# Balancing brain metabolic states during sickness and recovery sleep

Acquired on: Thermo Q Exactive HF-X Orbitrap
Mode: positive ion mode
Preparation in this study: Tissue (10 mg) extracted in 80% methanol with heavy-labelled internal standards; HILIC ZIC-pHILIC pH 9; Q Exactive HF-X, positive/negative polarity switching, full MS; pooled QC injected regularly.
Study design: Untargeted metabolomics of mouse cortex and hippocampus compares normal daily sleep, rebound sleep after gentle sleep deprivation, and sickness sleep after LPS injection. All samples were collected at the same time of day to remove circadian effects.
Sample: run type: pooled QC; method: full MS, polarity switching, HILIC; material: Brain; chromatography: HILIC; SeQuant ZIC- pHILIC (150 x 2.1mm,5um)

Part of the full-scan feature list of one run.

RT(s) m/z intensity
517 261.6044 2.8e6
517 688.5867 1.1e6
517 88.1120 6.2e5
521 230.0955 4.6e6
521 215.0693 2.9e6
523 132.0994 5.2e6
523 132.0513 3.8e6
523 238.9706 9.4e5
524 666.1307 1.3e6
524 186.1058 1.1e6
525 343.1639 3.2e6
525 264.1429 2.9e6
525 94.0620 1.8e6
525 65.7858 1.4e6
525 87.0168 1.3e6
525 325.1533 9.1e5
525 115.0753 8.6e5
526 132.5188 5.4e6
526 131.6365 5.2e6
526 132.5204 2.2e6
526 72.0551 2.1e6
526 131.6349 1.8e6
526 65.7853 1.6e6
528 87.0787 2.7e6
529 695.1319 5.9e6
529 87.0160 1.9e6
529 163.1327 1.2e6
530 349.0666 2.7e6
530 115.0501 2.2e6
530 112.9997 1.9e6
530 176.9711 1.7e6
532 255.1448 2.4e6
532 213.0976 1.6e6
533 83.0603 4.5e6
533 261.1440 3.1e6
533 110.0269 2.3e6
533 655.1530 1.5e6
533 519.1784 1.4e6
534 147.0614 3.5e6
534 308.0785 2.4e6
534 308.0456 2.0e6
534 122.0810 1.3e6
534 308.0735 7.7e5
534 89.0789 4.9e5
535 309.0884 3.9e6
535 77.0219 3.0e6
535 120.0654 2.2e6
535 189.1232 2.1e6
535 170.0922 1.5e6
535 259.1130 1.3e6
535 290.0799 9.3e5
536 615.1737 5.6e6
536 542.0674 5.1e6
536 233.0588 4.2e6
536 130.0614 4.0e6
536 77.0212 4.0e6
536 291.0640 2.5e6
536 162.0218 2.0e6
536 428.0358 1.8e6
536 142.0320 1.4e6
536 524.0567 1.4e6
536 73.7891 1.1e6
536 73.7897 6.0e5
538 245.0586 1.3e6
539 147.0695 3.8e6
539 147.0650 3.1e6
539 308.0825 1.9e6
540 454.1594 1.5e6
540 100.0214 1.3e6
541 330.0724 4.5e6
541 358.1636 1.1e6
542 131.0468 3.7e6
542 146.5590 1.6e6
542 147.5963 1.5e6
542 112.0392 9.9e5
542 215.1640 7.1e5
543 294.1481 9.1e5
544 130.0545 2.3e6
544 169.0582 2.1e6
544 84.0458 1.8e6
544 84.0504 1.7e6
544 130.0396 1.3e6
544 172.0603 1.0e6
544 489.1917 9.7e5
544 214.0992 8.3e5
545 133.0606 5.4e6
545 85.0283 2.4e6
545 190.1184 1.4e6
545 97.0284 1.1e6
545 85.0413 1.1e6
546 149.0574 3.9e6
546 131.0338 2.4e6
546 148.0479 1.8e6
546 105.0670 1.6e6
546 425.0435 1.3e6
546 148.0935 1.2e6
546 148.5858 6.3e5
546 145.0495 5.3e5
548 365.1048 3.2e6
548 295.1131 1.4e6
548 148.0504 1.4e6
548 170.0422 1.3e6
548 127.0389 1.1e6
548 136.0635 7.4e5
549 148.0645 5.6e6
549 148.0655 3.7e6
549 367.1492 1.6e6
549 148.0535 1.5e6
549 148.0672 1.2e6
549 86.0662 1.1e6
550 80.0494 5.1e6
550 446.1862 2.0e6
550 130.1589 1.2e6
550 251.1233 6.6e5
550 381.0786 5.7e5
550 266.1230 5.0e5
551 88.0473 4.8e6
551 105.0675 3.2e6
551 128.0705 3.0e6
551 315.1578 2.7e6
551 86.0616 1.2e6
551 87.0507 9.8e5
551 256.0923 9.8e5
551 207.1337 9.0e5
551 104.3798 5.8e5
551 103.7623 5.3e5
551 213.0947 5.2e5
551 195.0878 4.8e5
551 448.1344 4.4e5
551 163.0752 3.9e5
552 184.0928 4.2e6
552 68.0495 2.7e6
552 82.0650 2.7e6
552 184.0647 1.5e6
552 184.0861 1.1e6
552 86.0534 1.1e6
552 87.0373 1.1e6
552 184.0585 9.7e5
552 768.1212 9.4e5
552 427.1053 7.4e5
552 491.1561 6.4e5
553 90.0549 5.9e6
553 184.0663 3.3e6
553 326.0214 2.7e6
553 206.0551 2.2e6
553 184.0608 1.1e6
554 156.0418 7.9e5
554 184.8014 5.5e5
554 389.1208 5.1e5
554 389.9927 5.0e5
555 162.0758 5.6e6
555 279.1181 4.6e6
555 104.0800 1.1e6
555 395.1604 9.4e5
555 183.3491 5.5e5
555 385.9880 4.3e5
557 124.9998 4.3e6
557 123.1167 6.4e5
557 245.1128 6.1e5
557 421.1102 5.7e5
557 348.0034 5.6e5
558 184.0520 5.0e6
558 399.1287 2.3e6
558 134.0412 1.4e6
558 423.0738 1.2e6
558 104.1068 5.5e5
559 176.0504 5.7e6
559 184.0694 5.5e6
559 176.0372 4.8e6
559 144.0654 4.2e6
559 86.0963 2.4e6
559 176.0470 1.4e6
559 455.0637 1.2e6
559 439.1042 1.1e6
559 176.0424 9.6e5
559 176.0450 9.1e5
559 158.0291 8.8e5
559 99.0076 8.1e5
559 159.0417 7.1e5
559 323.1080 6.4e5
559 264.0472 3.2e5
560 176.0738 5.8e6
560 431.1183 5.8e6
560 110.0568 4.9e6
560 177.0525 3.2e6
560 351.1028 2.6e6
560 138.0581 2.0e6
560 135.0416 1.8e6
560 193.0818 1.4e6
560 176.0627 1.3e6
560 176.0679 1.2e6
560 98.0599 1.2e6
560 157.0607 9.7e5
560 111.0552 8.4e5
560 320.0363 8.0e5
560 285.1045 7.4e5
560 345.1051 7.4e5
560 176.7364 6.7e5
560 199.0404 6.5e5
560 175.3779 6.4e5
560 88.0324 6.0e5
560 133.5939 3.3e5
560 125.0960 3.3e5
561 98.0236 4.2e6
561 70.0287 4.0e6
561 176.0488 2.6e6
561 198.0523 2.5e6
561 89.0425 2.2e6
561 178.0618 1.7e6
561 373.0848 1.3e6
561 175.0713 1.1e6
561 294.0399 5.9e5
561 405.0196 5.8e5
562 139.0551 5.9e6
562 176.0513 5.5e6
562 251.0869 4.5e6
562 176.0610 2.7e6
562 453.1001 7.3e5
562 242.0593 6.9e5
562 314.1027 5.8e5
562 359.1205 3.7e5
563 176.0588 5.2e6
563 176.0747 4.8e6
563 238.0447 3.2e6
563 83.0603 2.3e6
563 158.0470 1.7e6
563 176.0642 1.0e6
563 275.0521 9.3e5
563 79.0430 8.2e5
563 202.1797 4.9e5
563 213.0933 4.3e5
563 89.0708 4.0e5
564 214.0109 2.1e6
564 210.0871 1.8e6
564 181.1083 9.8e5
564 168.0436 9.5e5
564 323.0013 7.4e5
564 185.0789 6.0e5
564 90.0913 5.7e5
564 219.0972 4.5e5
564 91.0493 4.3e5
565 171.1126 4.7e6
565 309.1286 8.4e5
565 194.1175 7.4e5
565 114.0605 7.1e5
565 252.1073 6.4e5
565 150.0760 5.9e5
565 314.1462 4.1e5
565 183.1014 3.5e5
565 95.0855 2.7e5
567 210.1335 9.1e5
567 247.1662 6.4e5
567 340.0273 5.6e5
567 330.0724 5.2e5
567 355.2837 4.9e5
567 212.1210 4.9e5
567 396.0619 4.5e5
567 310.0080 3.8e5
567 151.0964 3.0e5
567 129.1273 2.7e5
567 115.0694 2.5e5
568 325.1057 5.9e5
568 476.1601 3.2e5
568 388.0762 2.6e5
569 306.0579 4.8e6
569 122.0811 3.3e6
569 86.0599 3.0e6
569 159.0762 2.9e6
569 384.1142 2.8e6
569 164.0917 1.2e6
569 278.0631 1.1e6
569 119.0643 8.6e5
569 335.0631 7.1e5
569 212.0695 6.1e5
569 384.0349 4.0e5
569 364.0723 2.6e5
570 195.0027 2.5e6
570 190.1072 1.3e6
570 249.0631 1.3e6
570 458.0799 8.9e5
570 97.0283 8.5e5
570 212.0889 6.3e5
570 353.0198 6.1e5
570 482.1973 5.0e5
570 367.0160 4.1e5
570 193.1335 3.7e5
570 416.0530 2.7e5
570 151.0865 2.7e5
570 258.9838 2.7e5
571 140.0106 2.7e6
571 231.0973 2.3e6
571 345.0340 2.0e6
571 190.0474 1.5e6
571 302.0630 1.0e6
571 284.0524 7.6e5
571 176.9614 6.8e5
571 248.0526 5.0e5
571 348.9843 4.2e5
571 356.0865 4.1e5
571 195.1226 3.8e5
571 405.0008 3.4e5
572 250.9979 1.3e6
572 106.0862 6.3e5
572 519.0378 4.7e5
572 196.0801 3.1e5
572 420.1622 3.0e5
573 245.0608 5.5e6
573 497.0560 1.8e6
573 205.0818 1.6e6
573 113.0709 1.4e6
573 264.0393 5.2e5
573 263.0872 4.5e5
573 271.1032 4.0e5
573 177.1000 3.1e5
573 508.1083 2.8e5
574 97.0284 2.9e6
574 649.0783 1.7e6
574 347.0245 1.4e6
574 112.0505 1.1e6
574 378.0708 9.0e5
574 671.0600 5.1e5
574 501.0062 5.1e5
574 511.0961 5.0e5
574 360.1494 5.0e5
574 114.0549 4.2e5
574 813.1493 3.5e5
576 342.0692 1.0e6
576 345.0712 7.1e5
576 212.1009 7.1e5
576 403.0199 3.5e5
576 212.0866 3.2e5
576 549.0806 2.8e5
576 365.1048 2.7e5
577 336.1395 2.0e6
577 358.1216 3.5e5
577 360.0601 3.2e5
577 293.0976 3.1e5
577 215.0941 3.1e5
577 313.1753 2.8e5
577 186.1487 2.6e5
578 212.1192 5.6e5
578 884.1140 2.6e5
579 121.0683 4.2e6
579 218.1134 1.0e6
579 156.0924 4.8e5
579 638.0555 2.8e5
580 124.0868 2.9e6
580 582.0599 1.3e6
580 157.0737 7.7e5
580 234.0768 6.9e5
580 265.1766 4.8e5
580 184.0541 4.7e5
580 195.0877 4.2e5
580 121.5699 4.2e5
580 186.0776 4.1e5
580 179.1290 4.0e5
580 172.1160 3.8e5
581 223.1187 5.3e6
581 224.1027 2.1e6
581 171.0051 2.1e6
581 112.5550 1.7e6
581 191.0660 1.6e6
581 188.0316 1.0e6
581 260.0526 9.6e5
581 242.1263 9.3e5
581 95.0603 6.9e5
581 255.0641 6.6e5
581 93.0447 5.3e5
581 338.3412 4.8e5
581 488.3937 4.3e5
581 263.1111 3.8e5
581 192.9871 3.6e5
581 452.2167 3.6e5
581 176.0664 3.5e5
581 182.0559 3.1e5
581 248.9822 3.1e5
581 151.0753 2.9e5
582 262.1029 1.3e6
582 270.1001 5.7e5
582 848.2093 3.8e5
582 198.9530 3.3e5
583 138.0548 2.4e6
583 144.0654 1.0e6
583 630.0698 7.7e5
583 405.0086 5.1e5
583 771.1130 3.7e5
583 131.1178 3.3e5
583 426.9908 3.1e5
583 284.2943 2.6e5
585 194.0844 5.9e6
585 608.0878 5.7e6
585 171.1127 4.0e6
585 277.1390 3.7e6
585 204.0865 2.8e6
585 125.0709 1.8e6
585 186.0757 1.6e6
585 423.1301 8.4e5
585 214.0989 7.5e5
585 234.0248 6.8e5
585 625.1142 6.6e5
